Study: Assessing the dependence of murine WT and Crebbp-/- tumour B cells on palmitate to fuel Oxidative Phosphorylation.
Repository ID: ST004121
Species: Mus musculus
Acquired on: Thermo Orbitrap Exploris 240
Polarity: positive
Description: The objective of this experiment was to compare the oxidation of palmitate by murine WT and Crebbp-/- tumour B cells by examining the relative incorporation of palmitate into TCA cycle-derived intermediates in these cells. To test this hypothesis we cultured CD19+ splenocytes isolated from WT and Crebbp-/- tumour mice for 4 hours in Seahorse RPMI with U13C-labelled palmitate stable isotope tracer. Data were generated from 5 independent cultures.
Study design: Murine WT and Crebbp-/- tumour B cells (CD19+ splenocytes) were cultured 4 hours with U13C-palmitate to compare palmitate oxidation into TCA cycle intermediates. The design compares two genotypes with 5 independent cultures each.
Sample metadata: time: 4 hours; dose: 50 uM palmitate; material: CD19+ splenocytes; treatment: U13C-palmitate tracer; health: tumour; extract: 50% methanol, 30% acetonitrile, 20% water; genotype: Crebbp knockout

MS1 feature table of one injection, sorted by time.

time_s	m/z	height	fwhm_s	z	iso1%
163	182.190	6.3e4	22	-	-
164	656.253	1.8e5	31	-	-
164	158.081	6.4e4	9	-	-
164	759.223	5.4e4	115	-	-
165	424.187	2.6e5	197	1	14
165	118.123	2.5e5	7	-	-
166	334.311	1.7e5	15	1	23
167	216.066	5.6e4	39	-	-
168	445.165	8.5e5	64	-	-
168	212.089	2.8e5	21	-	-
168	339.621	1.8e5	41	-	-
168	91.054	6.3e4	19	-	-
169	164.092	6.9e4	9	-	-
170	212.033	6.1e4	38	-	-
170	445.666	5.6e4	44	-	-
172	447.161	7.7e4	29	-	-
172	340.123	5.9e4	23	-	-
173	194.085	8.1e5	14	-	-
173	213.101	9.5e4	5	-	-
173	550.709	6.7e4	22	2	53
174	239.106	9.2e5	18	-	-
174	245.113	8.4e4	12	-	-
174	232.154	1.2e6	9	1	11
174	236.168	3.1e5	9	1	9
174	180.066	1.4e5	11	-	-
174	446.169	1.4e5	29	-	-
174	256.059	6.3e4	60	-	-
175	236.073	1.6e5	69	-	-
175	304.310	5.4e4	15	-	-
176	318.279	7.2e4	17	-	-
176	255.232	7.1e4	30	-	-
177	239.106	1.0e6	6	-	-
177	212.099	6.6e5	4	-	-
177	242.100	1.7e5	11	-	-
177	182.072	1.3e5	9	-	-
178	152.047	5.5e4	35	-	-
180	235.080	2.2e5	78	-	-
181	212.089	2.9e5	21	-	-
182	150.113	3.6e5	12	-	-
183	179.126	5.7e4	45	-	-
